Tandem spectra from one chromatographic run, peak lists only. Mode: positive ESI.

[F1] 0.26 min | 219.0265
M/Z: 219.0269 160.0976 104.1089 129.0051 200.0602 209.0514 148.0023 131.0132 191.0421 161.9695 136.9300 213.9738 104.0690 114.9695 154.9429 178.0343 161.1016 177.0182 177.9596 125.9827 175.9746
height: 1.00 0.98 0.15 0.10 0.09 0.09 0.08 0.07 0.07 0.06 0.06 0.06 0.05 0.05 0.05 0.05 0.04 0.04 0.04 0.03 0.03

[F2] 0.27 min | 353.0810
M/Z: 353.0851 273.0819 351.0732 85.0284 203.0350 246.0620 264.0844 174.8916 276.0659 185.0290 127.0380 183.0510 263.0646 245.0565 283.0345 253.0136 145.0501 143.0193 274.0853 227.0383 192.0604 134.0453 212.8110 273.0373 325.9090 305.9498 261.0126 329.9784
height: 1.00 0.40 0.20 0.14 0.14 0.12 0.09 0.08 0.08 0.07 0.07 0.07 0.07 0.07 0.06 0.06 0.06 0.06 0.06 0.06 0.05 0.05 0.05 0.05 0.05 0.05 0.04 0.04

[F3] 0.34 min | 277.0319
M/Z: 277.0321 116.0722 190.0356 117.0553 206.0339 143.0149 178.0084 97.9622 144.1105 193.0190 269.0623 115.0732 275.1313 248.9918 116.0475 193.0611 199.0228 201.0866 85.0639 148.0533 155.0055 160.0930 229.9747 264.0513 177.9799 200.0884 275.0644 222.0193
height: 1.00 0.24 0.22 0.21 0.17 0.16 0.13 0.12 0.12 0.12 0.11 0.11 0.11 0.10 0.10 0.10 0.10 0.10 0.10 0.10 0.10 0.10 0.10 0.10 0.09 0.09 0.09 0.09

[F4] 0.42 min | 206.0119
M/Z: 206.0095 188.0000 189.0111 133.9927 98.0295 188.0864 194.0330 103.0236 117.9968 87.0332 125.9939 127.0055 187.9583 159.9946 195.0064 164.0895 144.0145 146.0826 182.9962 187.0072 114.0007 157.0385 118.9983 191.0319 90.0018 136.9266 115.0346 169.9888
height: 1.00 0.35 0.26 0.09 0.08 0.07 0.07 0.07 0.07 0.07 0.06 0.06 0.05 0.05 0.05 0.05 0.05 0.05 0.05 0.05 0.04 0.04 0.04 0.04 0.04 0.03 0.03 0.02

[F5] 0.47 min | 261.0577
M/Z: 261.0605 243.0985 227.0121 243.0467 97.0295 237.0119 157.0484 228.9239 235.0082 127.0375 149.0614 167.0308 118.0691 250.0129 236.9585 99.0425
height: 1.00 0.18 0.13 0.13 0.12 0.11 0.08 0.08 0.08 0.08 0.07 0.07 0.07 0.07 0.05 0.04

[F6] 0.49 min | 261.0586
M/Z: 261.0576 176.0869 189.0639 207.0206 236.8835 259.1529 183.1698 127.0355 174.9845 208.0621 98.9814 127.9883 198.0750 175.0096 182.0387 233.9792 173.0270 244.0710 227.0072 95.0845 136.0777 236.9908 230.0592 169.9920
height: 1.00 0.16 0.16 0.15 0.14 0.14 0.14 0.13 0.13 0.12 0.11 0.11 0.10 0.10 0.10 0.10 0.09 0.09 0.09 0.08 0.08 0.07 0.07 0.05

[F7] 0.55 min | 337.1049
M/Z: 337.1064 335.1241 243.0383 205.0349 209.0558 199.9257 211.9875 95.0842 123.0830 174.1155 292.0202 301.0144 313.0696 219.0504 243.9711 310.9575 177.0126 274.0564 199.0027 225.9954 312.9686 234.9223 206.0200 158.9928 296.1254 230.8398 292.0644 159.1061
height: 1.00 0.18 0.13 0.12 0.12 0.10 0.10 0.09 0.09 0.09 0.09 0.09 0.09 0.08 0.08 0.08 0.08 0.08 0.08 0.08 0.07 0.07 0.07 0.06 0.06 0.06 0.06 0.06

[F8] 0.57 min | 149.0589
M/Z: 149.0597 105.0330 84.9635 146.0284 132.0041 138.9980 130.0850 139.9662 126.9772
height: 1.00 0.20 0.17 0.10 0.09 0.08 0.07 0.07 0.05

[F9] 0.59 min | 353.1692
M/Z: 160.0760 353.1718 148.0775 310.1271 322.1334 191.1173 323.0616 351.0608 149.0580 317.0692 248.0560 221.0447 307.0464 290.1042 292.1094 115.0526 137.0609 341.0828 315.0791 283.9467 287.1043 172.0755 223.0819 254.1409 173.0699 325.0611 85.0256 214.9572
height: 1.00 0.92 0.48 0.24 0.21 0.19 0.09 0.09 0.08 0.08 0.07 0.07 0.07 0.06 0.06 0.06 0.06 0.06 0.06 0.05 0.05 0.05 0.05 0.05 0.05 0.05 0.04 0.04

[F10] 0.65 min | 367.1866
M/Z: 367.1837 160.0769 365.1336 322.1272 235.0338 161.0760 334.8125 234.9967 319.0395 340.0836 360.9017 365.0795 186.9893 300.0059 206.1469 281.1992 244.1008 283.0280 279.0194 324.1286 175.0018 345.8970 205.1164 175.0161 323.1398 198.0811 348.1579 176.9847
height: 1.00 0.33 0.22 0.14 0.07 0.06 0.06 0.05 0.05 0.05 0.05 0.05 0.05 0.05 0.04 0.04 0.04 0.04 0.04 0.04 0.04 0.04 0.03 0.03 0.03 0.03 0.03 0.03

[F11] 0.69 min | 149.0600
M/Z: 149.0578 85.0670 136.9594 131.0477 80.9928
height: 1.00 0.10 0.08 0.05 0.05

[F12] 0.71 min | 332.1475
M/Z: 149.0599 150.0640 295.9604 139.0383 309.0637 148.9904 151.0692 231.9884 196.0092 313.9372 188.9819 212.9806 190.8576 195.8730 297.1188 181.9420 289.9648 206.9774 316.0531
height: 1.00 0.16 0.05 0.05 0.05 0.05 0.05 0.05 0.04 0.04 0.04 0.04 0.04 0.04 0.04 0.04 0.04 0.03 0.03

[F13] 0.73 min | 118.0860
M/Z: 118.0857 118.0533 117.5346 118.1231
height: 1.00 0.11 0.09 0.07

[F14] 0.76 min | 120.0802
M/Z: 120.0809 88.0939 93.0686 103.0570 115.0051
height: 1.00 0.09 0.06 0.06 0.05

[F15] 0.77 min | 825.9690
M/Z: 825.9641 581.9232 282.9872 693.9438 291.9374 137.0654 177.0533 469.9099 396.0397 822.0341 420.0616 692.2457 263.8939 447.0591 494.0335 557.6818 748.7218 822.0045 228.8851 339.8973 780.9789 207.0178 254.9285 264.8817 358.9496 784.5821 789.9819 347.9122
height: 1.00 0.13 0.13 0.13 0.12 0.12 0.11 0.11 0.10 0.10 0.10 0.10 0.08 0.08 0.08 0.08 0.08 0.08 0.07 0.07 0.07 0.07 0.07 0.07 0.07 0.07 0.07 0.07

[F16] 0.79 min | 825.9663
M/Z: 825.9609 693.9467 285.7114 329.9668 581.9315 470.9255 776.8545 510.9774 211.9450 371.0850 466.9330 541.8142 287.0976 822.0081 231.0483 283.9185 499.1465 631.9221 306.0284 317.8906 336.0294 525.9507 709.9908 753.0494 258.9221 374.0008 451.9169 528.8727
height: 1.00 0.28 0.14 0.14 0.12 0.11 0.11 0.10 0.09 0.09 0.09 0.09 0.09 0.09 0.08 0.08 0.08 0.08 0.07 0.07 0.07 0.07 0.07 0.07 0.07 0.07 0.07 0.07

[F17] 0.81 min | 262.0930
M/Z: 176.0953 262.0924 158.0783 130.0851 202.0697 134.0792 145.0461 191.9691 244.0851 250.9415 98.9836 220.0808 237.9420 214.9852 85.0270 159.0065 181.1572 184.0688 257.9793 195.0596 149.0594 201.0488 208.8949 221.9783 239.0015 258.2467 168.9225 189.0502
height: 1.00 0.40 0.37 0.22 0.20 0.14 0.13 0.13 0.12 0.12 0.11 0.11 0.11 0.11 0.10 0.09 0.09 0.09 0.09 0.08 0.08 0.08 0.08 0.08 0.08 0.08 0.07 0.07

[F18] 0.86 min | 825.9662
M/Z: 825.9633 581.9202 822.0325 279.9791 469.9289 453.8889 537.1091 245.8904 547.1492 630.6080 693.9222 693.9639 698.1615 823.0139 740.8857 398.8930 492.0286 514.7874 778.0159 181.0500 561.9252 596.1523 727.9653 821.9218 259.9568 326.8401 470.9178 669.5197
height: 1.00 0.16 0.15 0.13 0.12 0.08 0.08 0.07 0.07 0.07 0.07 0.07 0.07 0.07 0.07 0.06 0.06 0.06 0.06 0.06 0.06 0.06 0.06 0.06 0.05 0.05 0.05 0.05

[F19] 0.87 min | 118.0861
M/Z: 118.0875 75.0540
height: 1.00 0.08

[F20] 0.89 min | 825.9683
M/Z: 825.9705 582.9363 693.9476 307.9070 339.9106 528.1789 337.8986 320.9230 315.8998 581.9489 666.1191 333.9090 320.8715 357.8948 265.8975 378.0402 449.8970 552.9866 252.9227 315.1156 543.9622 177.0431 548.9689 776.0951 264.8907 266.8888 345.1154 563.9191
height: 1.00 0.13 0.10 0.10 0.10 0.09 0.09 0.08 0.08 0.08 0.08 0.08 0.07 0.07 0.07 0.07 0.07 0.07 0.06 0.06 0.06 0.06 0.06 0.06 0.06 0.06 0.06 0.06

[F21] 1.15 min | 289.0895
M/Z: 289.0893 243.0434 193.0076 233.0570 111.1043 277.0579 163.0352 175.0381 287.1214 248.8992 173.9430 171.9728 180.8915 210.9046 237.9051 229.0842 278.8649 227.9617
height: 1.00 0.22 0.16 0.15 0.13 0.11 0.10 0.10 0.10 0.10 0.09 0.09 0.08 0.08 0.08 0.08 0.07 0.06

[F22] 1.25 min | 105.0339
M/Z: 105.0335 95.0505 95.0229
height: 1.00 0.10 0.05

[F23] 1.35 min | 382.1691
M/Z: 220.1173 90.0554 184.0945 220.0834 252.0701 202.1125 124.0762 162.0789 253.0815 221.1226 138.0938 183.1031 147.0436 91.0582 315.0958 174.0912 221.0962 161.0075 201.1105 275.0713
height: 1.00 0.11 0.11 0.09 0.08 0.07 0.06 0.06 0.05 0.04 0.04 0.04 0.04 0.04 0.04 0.03 0.03 0.03 0.03 0.03

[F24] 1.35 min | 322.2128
M/Z: 322.2154 177.0537 234.1143 251.1348 145.0294 182.0848 127.1115 248.1376 235.1079 218.1037 302.1930 305.1769 145.1230 129.1450 225.0314 278.0872 187.0623 199.0924 236.0795 320.2314 237.0340 312.0876 179.0571 186.9613 146.1601 143.0891 84.0872 155.1261
height: 1.00 0.72 0.55 0.10 0.09 0.09 0.08 0.08 0.08 0.07 0.07 0.07 0.06 0.06 0.06 0.06 0.05 0.05 0.05 0.05 0.05 0.05 0.05 0.05 0.04 0.04 0.04 0.04

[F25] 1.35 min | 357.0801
M/Z: 147.0427 182.0814 119.0503 231.0489 148.0510 307.0787 154.0855 227.1084 116.0678 355.1911 177.0767 141.0060 232.0870 233.0166 236.9884 220.0811 228.1475 133.0403 181.0605 188.9783 249.0456 305.0840 339.1358 160.0777 163.0779
height: 1.00 0.12 0.09 0.06 0.06 0.04 0.04 0.04 0.04 0.04 0.04 0.03 0.03 0.03 0.03 0.03 0.03 0.03 0.03 0.03 0.03 0.03 0.03 0.03 0.03

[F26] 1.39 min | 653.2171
M/Z: 188.0701 205.0968 206.0997 337.0539 337.1030 146.0594 189.0736 338.0547 144.0810 206.0663 651.2320
height: 1.00 0.89 0.20 0.13 0.12 0.10 0.09 0.06 0.06 0.05 0.03

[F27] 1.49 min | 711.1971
M/Z: 261.0605 201.0402 127.0389 141.0170 85.0275 262.0624 311.0718 111.0421 251.0555 389.1046 265.1527 183.0297
height: 1.00 0.22 0.17 0.13 0.12 0.08 0.05 0.04 0.04 0.04 0.04 0.03

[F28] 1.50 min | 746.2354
M/Z: 261.0607 447.1089 171.0639 201.0407 127.0378 261.0243 746.2419 141.0184 265.1545 635.1891 327.0612 269.0594 189.0738 262.0582 85.0290 234.9946 157.0566 322.1123 241.0709 287.0809 111.0470 263.0662 429.1021 513.1587 338.1140 95.0541 117.0154 129.0557
height: 1.00 0.24 0.20 0.19 0.18 0.14 0.13 0.12 0.10 0.09 0.07 0.07 0.06 0.05 0.05 0.05 0.05 0.05 0.04 0.04 0.04 0.04 0.04 0.04 0.04 0.04 0.04 0.04

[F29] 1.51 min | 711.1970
M/Z: 261.0596 141.0181 127.0380 201.0382 85.0277 183.0251 311.0785 262.0645 128.0430 401.1618 177.0510 305.0993 222.1203 451.1287 189.0714 401.1119 129.0477 162.0369 203.1057 371.0957 175.1113
height: 1.00 0.33 0.26 0.25 0.13 0.07 0.06 0.06 0.06 0.05 0.05 0.05 0.04 0.04 0.03 0.03 0.03 0.03 0.03 0.03 0.03

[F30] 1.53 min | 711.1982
M/Z: 162.0529 261.0600 177.0542 324.1092 262.0623 163.0587 207.0747 385.1526 147.0419 171.0726 331.0938 388.1129 183.0290 631.0860 394.1127 85.0305 265.1570 140.0716 402.1092 311.0772 326.0527 179.0589 185.0428 190.0779 290.0636 178.0647 231.1701 279.0410
height: 1.00 0.72 0.54 0.48 0.31 0.20 0.20 0.14 0.13 0.13 0.13 0.13 0.13 0.13 0.13 0.12 0.12 0.11 0.11 0.11 0.10 0.09 0.09 0.09 0.09 0.09 0.09 0.09

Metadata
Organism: Citrus sinensis
Acquired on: maXis 4G
Preparation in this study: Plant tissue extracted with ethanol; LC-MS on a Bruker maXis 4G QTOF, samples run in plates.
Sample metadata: health: Non-Survivor; genotype: rootstock: 897 (Cleo x Flying Dragon Trifoliate); strain: Ruby Red; hlb disease rating: 1; material: Leaf
Title: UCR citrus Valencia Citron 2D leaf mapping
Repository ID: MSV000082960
